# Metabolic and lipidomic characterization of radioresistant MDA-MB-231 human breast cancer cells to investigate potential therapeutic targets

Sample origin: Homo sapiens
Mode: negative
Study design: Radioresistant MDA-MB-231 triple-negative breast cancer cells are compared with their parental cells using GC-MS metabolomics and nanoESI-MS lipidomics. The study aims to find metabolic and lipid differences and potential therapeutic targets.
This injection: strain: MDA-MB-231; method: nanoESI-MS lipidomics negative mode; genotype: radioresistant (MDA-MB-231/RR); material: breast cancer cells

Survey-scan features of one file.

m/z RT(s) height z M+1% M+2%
1027.3 8 3.4e3 - - -
1089.3 8 3.1e3 1 89 -
612.4 8 7.1e3 - - -
582.2 8 6.4e3 - - -
616.5 8 6.0e3 - - -
806.1 8 5.1e3 - - -
509.1 8 4.7e3 - - -
887.3 8 4.6e3 - - -
1067.8 8 4.5e3 - - -
552.4 8 3.9e3 - - -
1039.8 8 3.6e3 - - -
642.0 8 3.5e3 - - -
716.5 8 3.3e3 - - -
1038.2 8 3.3e3 - - -
654.4 8 3.1e3 - - -
654.2 8 3.1e3 - - -
792.6 8 3.1e3 1 76 -
887.6 8 5.2e3 - - -
783.5 8 4.8e3 - - -
637.9 8 3.3e3 - - -
1036.6 8 3.1e3 - - -
693.5 8 3.1e3 - - -
1039.9 8 2.9e3 - - -
637.0 8 2.9e3 - - -
536.0 8 7.1e3 - - -
590.0 8 6.2e3 - - -
549.5 8 4.0e3 - - -
721.6 8 3.8e3 - - -
744.7 8 3.4e3 - - -
816.6 8 2.9e3 - - -
539.3 8 5.7e3 - - -
558.0 8 4.8e3 - - -
630.1 8 4.3e3 - - -
838.4 8 3.1e3 - - -
643.0 8 2.9e3 - - -
748.4 9 5.2e3 1 71 -
566.8 9 4.9e3 - - -
834.4 9 4.5e3 - - -
640.0 9 4.4e3 - - -
1068.9 9 4.1e3 - - -
791.4 9 3.7e3 - - -
766.7 9 3.6e3 - - -
1043.5 9 3.1e3 - - -
761.5 9 6.8e3 1 56 -
596.4 9 6.6e3 - - -
775.6 9 4.3e3 - - -
624.1 9 4.2e3 - - -
1088.6 9 3.2e3 - - -
637.4 9 3.1e3 - - -
1095.4 9 3.1e3 - - -
807.2 9 7.0e3 - - -
759.4 9 5.5e3 - - -
810.1 9 5.0e3 - - -
632.6 9 4.9e3 - - -
835.4 9 4.5e3 - - -
614.2 9 4.4e3 - - -
863.6 9 4.3e3 - - -
642.3 9 4.1e3 - - -
883.6 9 3.1e3 1 65 -
751.5 9 3.0e3 - - -
886.6 9 6.3e3 - - -
599.8 9 4.5e3 - - -
508.9 9 4.4e3 - - -
551.2 9 4.2e3 - - -
1041.5 9 3.5e3 - - -
641.1 9 3.3e3 - - -
510.0 9 3.1e3 - - -
1088.8 9 3.0e3 - - -
818.4 9 6.4e3 - - -
593.6 9 6.1e3 - - -
511.1 9 5.0e3 - - -
597.1 9 4.4e3 - - -
615.3 9 4.1e3 - - -
750.5 9 3.7e3 - - -
1063.5 9 3.2e3 - - -
1029.5 9 3.0e3 - - -
558.1 9 4.5e3 - - -
792.4 9 3.2e3 1 76 -
638.0 9 3.1e3 - - -
537.5 9 6.8e3 - - -
539.0 9 6.6e3 - - -
789.1 9 6.3e3 - - -
635.1 9 3.7e3 - - -
533.1 9 3.3e3 - - -
1070.0 9 4.5e3 - - -
1065.0 9 4.4e3 - - -
1068.5 9 3.8e3 - - -
816.4 9 3.2e3 1 79 -
604.8 9 3.0e3 - - -
838.5 9 2.9e3 - - -
608.1 10 7.3e3 - - -
748.7 10 6.6e3 - - -
809.1 10 5.7e3 - - -
835.6 10 4.8e3 - - -
832.4 10 4.5e3 - - -
634.7 10 3.3e3 - - -
1051.6 10 3.2e3 - - -
790.4 10 6.1e3 - - -
1068.6 10 4.2e3 - - -
593.0 10 4.0e3 - - -
775.5 10 4.0e3 1 77 -
844.4 10 3.9e3 1 61 -
722.5 10 3.2e3 - - -
648.3 10 3.0e3 - - -
560.9 10 6.7e3 - - -
576.0 10 5.2e3 - - -
630.3 10 4.6e3 - - -
863.7 10 4.8e3 - - -
578.5 10 4.7e3 - - -
639.9 10 4.4e3 - - -
809.8 10 4.4e3 1 67 -
588.9 10 4.3e3 - - -
805.5 10 4.1e3 - - -
1086.4 10 2.9e3 - - -
1059.8 10 2.9e3 - - -
583.6 10 6.2e3 - - -
836.4 10 4.3e3 - - -
834.0 10 3.4e3 - - -
628.4 10 2.9e3 - - -
819.4 10 4.4e3 - - -
888.6 10 3.5e3 - - -
510.2 10 3.2e3 - - -
644.1 10 2.9e3 - - -
789.3 10 6.4e3 - - -
632.1 10 5.7e3 - - -
590.4 10 3.9e3 - - -
618.0 10 3.7e3 - - -
773.5 10 3.6e3 - - -
1063.9 10 3.3e3 - - -
1027.7 10 3.1e3 - - -
625.1 10 2.9e3 - - -
636.1 10 2.9e3 - - -
761.1 10 6.3e3 - - -
631.8 10 4.2e3 - - -
774.4 10 3.7e3 - - -
576.6 10 3.6e3 - - -
887.6 11 6.0e3 1 53 -
595.5 11 5.9e3 - - -
634.0 11 5.0e3 - - -
749.7 11 4.6e3 - - -
577.4 11 4.3e3 - - -
1061.4 11 3.3e3 - - -
1087.5 11 3.2e3 - - -
804.5 11 3.0e3 - - -
820.4 11 3.0e3 - - -
614.1 11 5.4e3 - - -
538.7 11 5.3e3 - - -
592.5 11 4.8e3 - - -
617.2 11 4.4e3 - - -
750.6 11 4.3e3 - - -
864.5 11 3.1e3 - - -
832.7 11 4.7e3 - - -
1068.1 11 3.8e3 - - -
624.1 11 3.5e3 - - -
641.3 11 3.3e3 - - -
781.9 11 3.0e3 - - -
831.1 11 3.0e3 - - -
805.0 11 2.9e3 - - -
818.4 11 6.9e3 - - -
551.1 11 3.9e3 - - -
548.3 11 2.9e3 - - -
791.6 11 2.9e3 - - -
632.3 11 5.0e3 - - -
609.5 11 5.0e3 - - -
600.2 11 4.8e3 - - -
626.2 11 4.3e3 - - -
721.5 11 3.9e3 - - -
764.4 11 3.6e3 - - -
569.0 11 3.5e3 - - -
818.8 11 3.4e3 - - -
762.7 11 3.1e3 - - -
759.7 11 6.8e3 - - -
557.2 11 5.4e3 - - -
538.1 11 5.3e3 - - -
1066.0 11 4.5e3 - - -
640.3 11 3.5e3 - - -
637.2 11 3.0e3 - - -
744.6 11 3.0e3 - - -
861.5 11 4.0e3 - - -
534.1 11 3.9e3 - - -
1086.7 11 3.7e3 1 65 -
510.5 11 3.4e3 - - -
581.2 11 3.4e3 - - -
816.4 11 3.4e3 - - -
567.2 12 6.1e3 - - -
886.6 12 5.7e3 - - -
551.0 12 4.9e3 - - -
1067.6 12 4.5e3 - - -
534.3 12 3.7e3 - - -
484.1 12 3.0e3 - - -
719.5 12 5.4e3 - - -
819.5 12 4.7e3 - - -
758.3 12 4.4e3 - - -
757.6 12 3.4e3 - - -
1054.5 12 3.2e3 - - -
773.7 12 2.9e3 - - -
747.7 12 7.2e3 - - -
607.0 12 6.7e3 - - -
789.7 12 5.8e3 - - -
628.1 12 3.5e3 - - -
